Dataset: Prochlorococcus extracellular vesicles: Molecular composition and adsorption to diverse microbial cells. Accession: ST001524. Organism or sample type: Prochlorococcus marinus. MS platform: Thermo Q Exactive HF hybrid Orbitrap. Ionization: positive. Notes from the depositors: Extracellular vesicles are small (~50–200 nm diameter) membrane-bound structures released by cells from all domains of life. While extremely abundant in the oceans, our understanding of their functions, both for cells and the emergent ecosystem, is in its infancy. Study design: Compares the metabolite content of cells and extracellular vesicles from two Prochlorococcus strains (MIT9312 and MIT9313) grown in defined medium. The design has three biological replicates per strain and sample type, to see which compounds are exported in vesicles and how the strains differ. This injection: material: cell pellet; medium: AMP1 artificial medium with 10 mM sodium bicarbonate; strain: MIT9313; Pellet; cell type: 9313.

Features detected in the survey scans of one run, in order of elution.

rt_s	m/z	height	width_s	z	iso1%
208	319.895	7.3e4	69	-	-
210	161.092	2.0e5	26	-	-
210	172.087	1.1e5	14	-	-
211	234.918	4.5e5	46	-	-
211	148.097	3.7e5	225	-	-
211	274.910	3.0e5	12	-	-
211	185.115	1.3e5	27	-	-
211	153.139	1.2e5	268	-	-
211	168.077	1.0e5	158	-	-
211	208.133	1.0e5	124	-	-
211	229.141	9.0e4	70	-	-
211	154.123	8.5e4	24	-	-
211	208.939	7.8e4	124	-	-
211	146.925	7.6e4	118	-	-
211	139.075	7.6e4	85	-	-
211	131.060	7.2e4	15	-	-
211	154.061	6.8e4	47	-	-
211	292.876	6.8e4	33	-	-
212	160.902	1.2e5	33	-	-
215	170.092	4.8e5	29	-	-
217	223.083	8.6e4	20	-	-
217	208.181	6.9e4	69	-	-
222	340.882	1.0e5	24	-	-
225	126.077	7.3e4	62	-	-
226	95.044	6.9e4	109	-	-
226	150.077	6.7e4	64	-	-
227	169.072	9.1e4	42	-	-
227	141.085	8.2e4	8	-	-
235	118.062	1.5e5	17	-	-
238	229.155	7.7e4	47	-	-
239	139.050	9.7e4	61	-	-
240	184.920	8.2e4	12	-	-
240	167.043	7.6e4	12	-	-
241	121.040	1.1e5	48	-	-
241	197.103	7.9e4	59	-	-
242	145.061	1.0e5	13	-	-
245	122.547	7.9e4	88	-	-
247	380.875	6.7e4	41	-	-
251	270.155	1.0e5	17	-	-
253	124.039	1.4e5	24	-	-
253	275.110	6.7e4	13	-	-
254	253.128	1.1e5	14	-	-
254	166.072	8.9e4	21	-	-
255	283.151	2.9e5	18	-	-
256	263.125	8.0e4	13	-	-
257	244.264	6.8e5	199	1	16
257	165.065	3.8e5	17	-	-
257	223.096	2.0e5	18	-	-
257	110.035	6.7e4	10	-	-
258	224.059	3.3e5	22	-	-
258	266.063	1.5e5	16	-	-
258	220.083	1.4e5	23	-	-
258	189.123	6.7e4	38	-	-
259	246.041	1.3e5	20	-	-
259	244.210	8.9e4	274	-	-
260	182.048	1.2e5	22	-	-
260	155.056	6.6e4	12	-	-
263	188.165	9.8e4	7	-	-
263	315.301	7.2e4	9	-	-
263	186.222	2.1e5	23	-	-
264	107.050	2.9e5	6	-	-
264	138.091	2.7e5	7	-	-
264	213.092	8.9e4	7	-	-
266	181.127	1.1e5	10	-	-
266	215.139	8.6e4	62	-	-
267	336.326	7.5e4	272	-	-
271	242.223	3.6e5	117	-	-
271	233.142	1.8e5	11	-	-
271	134.118	7.9e4	10	-	-
272	335.978	1.5e5	188	-	-
272	408.368	6.7e4	206	-	-
273	216.049	1.5e5	23	-	-
276	117.103	7.1e4	12	-	-
279	377.004	9.7e4	138	-	-
280	144.138	5.3e5	13	1	10
280	225.197	1.2e5	119	-	-
281	124.041	8.2e4	85	-	-
282	104.107	6.8e4	16	-	-
284	143.114	7.7e4	127	-	-
284	231.084	7.1e4	29	-	-
285	337.161	4.7e5	27	1	14
285	416.214	9.0e4	19	-	-
285	288.290	8.7e4	268	-	-
285	166.086	6.7e4	42	-	-
285	114.055	6.6e4	175	-	-
286	298.089	3.2e5	28	1	13
286	138.055	2.6e5	36	-	-
286	186.076	1.8e5	22	-	-
286	373.094	1.2e5	97	-	-
289	209.102	1.2e5	25	-	-
293	221.128	1.3e5	183	-	-
293	494.043	8.2e4	128	-	-
294	107.050	4.4e5	15	1	8
294	124.076	1.4e5	24	-	-
296	587.453	1.3e5	152	-	-
298	120.102	1.5e5	10	-	-
298	124.041	8.2e4	20	-	-
300	139.062	1.6e5	16	-	-
300	150.107	1.1e5	28	-	-
301	449.147	3.2e5	115	-	-
301	463.163	1.1e5	52	-	-
302	391.094	7.0e5	190	1	9
302	531.201	3.4e5	111	1	18
302	384.157	1.2e5	31	1	32
302	352.201	6.9e4	128	-	-
303	452.147	1.6e5	114	-	-
304	112.062	1.0e5	14	-	-
307	383.153	7.8e5	29	-	-
307	312.041	7.5e5	203	-	-
307	405.135	1.5e5	28	-	-
307	127.123	9.6e4	12	-	-
309	84.081	9.2e4	22	-	-
310	129.102	1.6e5	15	-	-
311	452.395	8.7e4	214	-	-
316	268.104	1.3e5	23	-	-
317	255.207	1.0e5	24	-	-
317	251.991	6.8e4	171	-	-
317	199.119	6.7e4	187	-	-
323	299.986	8.7e4	11	-	-
324	134.118	1.0e5	27	-	-
324	306.030	7.7e4	194	-	-
325	347.150	1.3e5	15	-	-
325	582.402	9.5e4	15	-	-
326	386.042	5.8e5	16	1	9
326	521.097	2.0e5	11	-	-
326	447.095	2.0e5	17	-	-
326	294.952	7.4e4	191	-	-
326	124.043	7.1e4	10	-	-
327	119.035	1.8e5	18	-	-
327	258.170	2.8e5	23	-	-
327	124.041	8.5e4	36	-	-
327	258.109	7.4e4	21	-	-
328	160.062	1.6e5	16	-	-
328	400.244	8.7e4	286	-	-
329	177.088	4.8e5	13	-	-
329	165.067	2.4e5	112	-	-
331	526.149	1.1e5	15	-	-
332	203.184	1.8e5	26	-	-
333	116.107	2.7e5	17	-	-
334	223.977	9.3e4	265	-	-
334	415.212	7.8e4	268	-	-
340	126.077	7.6e4	45	-	-
342	218.104	7.4e4	64	-	-
343	200.093	6.8e4	88	-	-
349	168.946	3.0e5	17	-	-
349	184.920	8.2e4	38	-	-
350	175.108	8.3e4	63	-	-
350	217.119	8.3e4	63	-	-
355	406.343	7.7e4	266	-	-
356	110.060	1.8e5	29	-	-
358	220.118	1.5e5	84	-	-
358	195.075	1.4e5	23	-	-
358	220.170	8.9e4	267	-	-
359	414.144	1.0e5	16	-	-
360	219.062	6.6e4	19	-	-
362	197.080	7.4e5	21	-	-
362	413.140	7.0e5	17	-	-
362	152.057	3.6e5	23	-	-
362	259.091	3.6e5	16	-	-
362	172.170	1.3e5	23	-	-
362	237.110	1.0e5	13	-	-
362	240.047	1.0e5	20	-	-
362	429.153	9.4e4	20	-	-
362	407.171	8.9e4	20	-	-
362	98.097	8.8e4	46	-	-
362	397.167	6.8e4	12	-	-
364	165.067	1.9e5	13	-	-
364	140.101	1.2e5	23	-	-
364	185.092	7.3e4	101	-	-
364	183.143	7.2e4	68	-	-
365	194.067	7.2e5	21	-	-
365	353.936	5.6e5	223	-	-
365	181.170	5.4e5	290	-	-
365	314.092	3.3e5	31	-	-
365	139.123	3.3e5	291	-	-
365	234.039	2.8e5	21	-	-
365	338.342	2.6e5	261	-	-
365	188.093	2.3e5	114	-	-
365	167.154	2.0e5	223	-	-
365	178.109	1.8e5	46	-	-
365	245.201	1.6e5	249	-	-
365	250.892	1.5e5	11	-	-
365	245.186	1.4e5	285	-	-
365	394.353	1.3e5	180	-	-
365	150.066	1.3e5	46	-	-
365	215.125	1.3e5	12	-	-
365	216.049	1.3e5	20	-	-
365	290.884	1.2e5	19	-	-
365	223.192	1.1e5	96	-	-
365	228.196	1.1e5	218	-	-
365	273.167	1.1e5	15	-	-
365	252.207	1.1e5	126	-	-
365	237.233	1.0e5	250	-	-
365	241.155	9.8e4	267	-	-
365	229.141	9.5e4	12	-	-
365	195.186	9.2e4	282	-	-
365	354.337	8.3e4	132	-	-
365	443.334	7.5e4	174	-	-
365	267.226	7.4e4	134	-	-
365	309.131	6.9e4	23	-	-
365	411.989	6.8e4	13	-	-
365	209.165	6.7e4	280	-	-
365	208.119	6.6e4	12	-	-
365	292.876	6.6e4	13	-	-
366	452.147	1.3e5	122	-	-
366	438.379	1.3e5	201	-	-
366	115.123	1.2e5	140	-	-
366	80.948	1.0e5	35	-	-
366	153.064	9.1e4	41	-	-
366	223.181	7.7e4	270	-	-
368	105.043	3.0e5	31	-	-
370	193.134	1.1e5	267	-	-
371	160.133	1.4e5	24	-	-
372	186.168	9.4e4	26	-	-
374	201.160	1.2e5	41	-	-
376	88.051	4.0e5	450	-	-
378	185.165	7.9e5	29	-	-
378	144.066	1.3e5	81	-	-
378	158.118	8.3e4	35	-	-
381	134.118	3.7e5	18	-	-
381	210.112	6.7e4	157	-	-
382	162.076	3.7e5	80	-	-
383	169.085	1.5e5	18	-	-
387	263.124	4.0e5	40	1	14
387	285.106	3.0e5	31	-	-
387	226.180	2.2e5	288	-	-
387	144.081	1.1e5	26	-	-
387	215.175	8.5e4	261	-	-
387	103.055	7.6e4	36	-	-
390	245.113	1.3e5	40	-	-
390	324.177	9.8e4	25	-	-
390	120.066	1.4e5	35	-	-
391	307.088	1.1e5	31	-	-
392	208.170	7.5e4	257	-	-
393	174.137	2.9e5	28	-	-
394	227.103	2.1e5	40	-	-
394	128.131	1.5e5	25	-	-
398	199.181	4.0e5	25	-	-
398	229.191	2.3e5	286	-	-
398	320.097	7.5e4	26	-	-
398	869.557	6.8e4	77	-	-
399	298.114	9.4e4	21	-	-
401	261.121	1.2e5	58	-	-
401	166.073	7.1e4	36	-	-
402	439.101	1.3e5	102	-	-
402	212.164	1.0e5	280	-	-
402	354.051	8.3e4	88	-	-
407	119.120	9.2e4	14	-	-
408	101.116	1.5e5	15	-	-
408	172.977	7.8e4	22	-	-
408	413.258	3.9e5	20	-	-
409	425.224	1.0e5	25	-	-
409	207.132	8.8e4	18	-	-
411	414.261	8.4e4	22	-	-
411	196.145	7.0e4	255	-	-
413	194.154	9.6e4	20	-	-
414	125.108	5.6e5	274	-	-
414	177.077	1.1e5	43	-	-
415	126.077	8.6e4	60	-	-
415	103.132	7.8e4	77	-	-
416	239.139	4.0e5	257	-	-
417	364.171	6.3e5	30	1	18
417	274.057	9.6e4	38	-	-
417	211.144	8.9e4	77	-	-
418	130.159	3.0e5	183	-	-
418	386.153	2.0e5	30	-	-
418	143.120	1.3e5	89	-	-
418	276.196	1.3e5	279	-	-
418	208.181	9.0e4	54	-	-
418	141.547	6.8e4	68	-	-
419	167.080	3.3e5	17	-	-
419	346.161	1.6e5	32	-	-
419	276.084	1.2e5	26	-	-
421	164.074	1.9e5	22	-	-
423	114.055	7.6e4	37	-	-
425	161.092	4.3e5	27	-	-
425	275.091	1.6e5	64	-	-
425	209.052	1.3e5	55	-	-
425	461.168	1.1e5	20	-	-
425	211.181	8.9e4	289	-	-
425	122.007	8.6e4	57	-	-
425	286.151	6.9e4	17	-	-
425	274.122	1.3e5	25	-	-
427	113.048	1.7e5	16	-	-
427	477.171	1.5e5	14	-	-
427	207.018	1.4e5	98	-	-
427	331.223	1.2e5	49	-	-
427	439.186	8.5e4	17	-	-
428	352.201	7.0e4	79	-	-
430	193.002	7.6e4	95	-	-
431	266.054	4.8e5	19	-	-
431	531.201	3.1e5	119	-	-
431	168.077	1.1e5	62	-	-
431	206.025	7.0e4	41	-	-
432	286.122	1.4e5	25	-	-
432	138.078	1.3e5	23	-	-
434	141.051	1.9e5	54	-	-
434	339.141	1.0e5	9	-	-
435	449.147	3.7e5	72	-	-
435	144.102	2.0e5	24	-	-
435	206.103	1.5e5	43	-	-
435	104.107	6.7e4	94	-	-
437	112.062	7.0e4	19	-	-
438	114.559	2.2e5	63	-	-
438	144.081	6.6e4	24	-	-
439	134.033	1.2e5	13	-	-
440	184.083	6.7e4	15	-	-
441	85.040	2.5e5	296	-	-
441	228.207	1.4e5	47	-	-
441	127.073	1.4e5	9	-	-
441	225.207	7.8e5	160	1	12
441	143.081	2.7e5	30	-	-
441	587.453	1.3e5	119	-	-
441	99.067	1.3e5	80	-	-
441	163.123	9.6e4	188	-	-
441	173.082	7.9e4	47	-	-
441	183.143	7.2e4	39	-	-
442	391.094	6.7e5	124	1	10
442	250.051	5.1e5	30	-	-
442	193.109	2.5e5	57	-	-
442	381.110	1.8e5	73	-	-
442	270.279	1.1e5	268	-	-
442	155.081	1.0e5	125	-	-
442	258.109	9.4e4	16	-	-
442	195.088	9.3e4	28	-	-
442	200.093	8.4e4	16	-	-
442	210.059	8.3e4	24	-	-
442	538.184	8.2e4	18	-	-
442	211.119	8.0e4	70	-	-
442	209.103	7.7e4	22	-	-
442	335.158	7.3e4	85	-	-
442	192.088	7.2e4	130	-	-
442	156.113	7.0e4	71	-	-
442	137.090	6.7e4	45	-	-
443	192.061	2.3e5	34	-	-
443	398.078	2.1e5	18	-	-
443	211.092	1.2e5	16	-	-
443	99.069	7.0e4	129	-	-
444	116.071	1.0e5	42	-	-
444	103.095	8.7e4	19	-	-
444	114.103	7.7e4	25	-	-
445	98.080	2.1e5	73	-	-
445	157.108	1.7e5	59	-	-
445	165.077	1.6e5	78	-	-
445	162.103	1.4e5	46	-	-
445	164.082	1.4e5	72	-	-
445	125.090	1.2e5	54	-	-
445	149.094	1.0e5	14	-	-
445	187.098	9.7e4	54	-	-
445	207.124	9.3e4	48	-	-
445	182.129	7.8e4	92	-	-
445	115.051	7.8e4	69	-	-
445	150.077	7.6e4	129	-	-
445	183.088	6.8e4	13	-	-
445	98.097	6.6e4	28	-	-
445	214.108	6.6e4	81	-	-
446	123.067	2.3e5	72	-	-
446	375.145	1.5e5	17	-	-
446	143.120	1.5e5	36	-	-
446	127.073	1.1e5	8	-	-
447	208.021	3.0e5	17	-	-
447	397.127	2.0e5	12	-	-
447	187.036	1.4e5	16	-	-
447	215.094	9.3e4	33	-	-
447	333.116	9.1e4	11	-	-
447	188.111	8.6e4	12	-	-
448	190.107	6.1e5	45	1	8
448	176.093	2.5e5	49	-	-
448	205.119	1.0e5	19	-	-
448	313.176	9.7e4	275	-	-
448	121.051	9.4e4	15	-	-
448	444.271	7.9e4	18	-	-
448	137.046	7.7e4	18	-	-
448	276.108	6.9e4	7	-	-
449	349.088	7.8e5	14	1	10
449	168.069	6.0e5	28	-	-
449	255.091	5.4e5	17	-	-
449	202.013	5.2e5	15	-	-
449	131.118	3.9e5	299	-	-
449	194.085	2.8e5	46	-	-
449	224.128	2.3e5	74	-	-
449	181.108	2.2e5	78	-	-
449	134.071	2.2e5	72	-	-
449	127.062	2.1e5	229	-	-
449	127.050	1.9e5	71	-	-
449	119.036	1.8e5	14	-	-
449	367.094	1.8e5	47	-	-
449	154.072	1.6e5	44	-	-
449	169.108	1.5e5	52	-	-
449	191.093	1.5e5	56	-	-
449	180.113	1.3e5	19	-	-
449	214.100	1.0e5	63	-	-
449	105.066	9.2e4	57	-	-
449	232.119	8.0e4	66	-	-
449	140.682	7.3e4	69	-	-
449	198.124	7.2e4	56	-	-
449	234.134	7.1e4	29	-	-
450	90.092	7.6e5	279	-	-
450	127.087	6.6e5	263	-	-
450	114.067	6.1e5	332	-	-
